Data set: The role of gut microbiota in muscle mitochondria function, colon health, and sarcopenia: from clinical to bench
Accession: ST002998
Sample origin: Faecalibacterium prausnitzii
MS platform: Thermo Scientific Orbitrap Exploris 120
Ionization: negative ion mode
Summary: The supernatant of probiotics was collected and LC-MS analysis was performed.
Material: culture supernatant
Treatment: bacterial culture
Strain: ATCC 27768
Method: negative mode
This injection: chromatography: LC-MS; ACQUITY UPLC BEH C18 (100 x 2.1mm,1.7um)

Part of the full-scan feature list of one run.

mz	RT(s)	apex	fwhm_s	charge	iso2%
728.8	236	6.6e5	3	-	-
905.4	236	5.9e5	3	1	-
255.2	236	5.3e5	12	-	-
584.3	236	5.0e5	3	-	-
203.0	236	4.0e5	3	-	-
575.2	236	3.2e5	2	-	-
381.2	236	2.5e5	6	-	-
235.0	236	2.4e5	2	-	-
545.2	236	2.2e5	7	-	-
414.2	236	1.8e5	3	-	-
449.2	236	1.3e5	4	-	-
866.4	237	2.2e6	3	1	-
382.1	237	1.8e6	3	-	-
433.2	237	1.8e6	3	-	-
720.3	237	1.7e6	3	1	-
383.1	237	1.2e6	5	-	-
304.5	237	1.2e6	3	-	-
720.8	237	1.2e6	3	-	-
344.1	237	1.2e6	5	-	-
363.2	237	1.2e6	3	-	-
249.1	237	1.1e6	3	1	-
727.3	237	9.5e5	3	1	-
317.1	237	8.9e5	4	-	-
343.7	237	8.6e5	5	-	-
610.1	237	7.9e5	3	-	-
276.1	237	5.5e5	5	-	-
392.1	237	4.6e5	5	-	-
291.6	237	3.3e5	4	-	-
471.1	237	3.0e5	7	-	-
740.4	237	2.6e5	5	1	-
749.3	237	2.3e5	4	-	-
798.4	237	2.0e5	5	-	-
455.7	237	2.0e5	7	-	-
349.1	237	1.9e5	6	-	-
431.1	237	1.2e6	7	-	-
188.0	237	6.6e5	3	-	-
301.1	237	5.7e5	3	-	-
173.1	237	5.5e5	4	-	-
296.6	237	5.1e5	3	-	-
482.2	237	2.9e5	3	-	-
435.2	237	2.9e5	5	-	-
598.2	237	2.7e5	4	-	-
479.9	237	2.5e5	4	-	-
601.3	237	2.1e5	8	-	-
749.9	237	2.0e5	3	-	-
480.2	237	1.9e5	5	-	-
495.2	237	1.4e5	9	-	-
223.0	238	2.0e6	3	-	-
324.5	238	1.5e6	4	-	-
1134.7	238	1.0e6	4	1	24
513.2	238	5.1e5	4	-	-
438.6	238	4.6e5	3	-	-
325.0	238	3.7e5	5	-	-
515.2	238	3.7e5	3	-	-
587.3	238	3.4e5	5	-	-
650.1	238	2.8e5	4	-	-
420.7	238	2.4e5	3	-	-
314.6	238	2.2e5	3	-	-
551.2	238	2.1e5	5	-	-
379.7	238	1.9e5	3	-	-
205.0	238	1.6e5	5	-	-
529.2	238	1.6e5	6	-	-
494.7	238	1.4e5	3	-	-
611.2	239	1.5e6	3	1	-
385.1	239	1.2e6	3	-	-
202.1	239	9.7e5	3	-	-
189.1	239	8.6e5	3	-	-
702.3	239	5.6e5	3	1	-
269.1	239	3.2e5	8	-	-
293.1	239	3.0e5	3	-	-
351.2	239	1.8e5	3	-	-
502.7	239	1.7e5	3	-	-
654.3	239	1.5e5	7	-	-
200.1	239	1.3e5	4	-	-
688.3	239	2.4e6	4	1	-
473.2	239	2.4e6	8	-	-
293.6	239	1.5e6	3	-	-
372.1	239	1.2e6	3	-	-
304.1	239	9.5e5	5	-	-
266.1	239	7.7e5	3	-	-
283.1	239	6.6e5	3	-	-
427.1	239	6.1e5	6	-	-
530.2	239	6.0e5	6	-	-
294.1	239	5.7e5	3	-	-
627.2	239	5.6e5	5	-	-
350.7	239	5.4e5	3	-	-
366.1	239	4.7e5	5	-	-
485.2	239	4.5e5	6	-	-
633.3	239	4.5e5	3	-	-
658.3	239	4.5e5	4	-	-
521.2	239	3.9e5	4	-	-
313.1	239	2.9e5	2	-	-
328.6	239	2.9e5	5	-	-
180.1	239	2.0e5	26	-	-
149.0	239	1.8e5	3	-	-
625.3	239	1.8e5	4	-	-
366.6	239	1.5e5	4	-	-
908.4	239	1.4e5	4	-	-
413.2	239	1.3e5	5	-	-
193.0	240	1.8e6	8	-	-
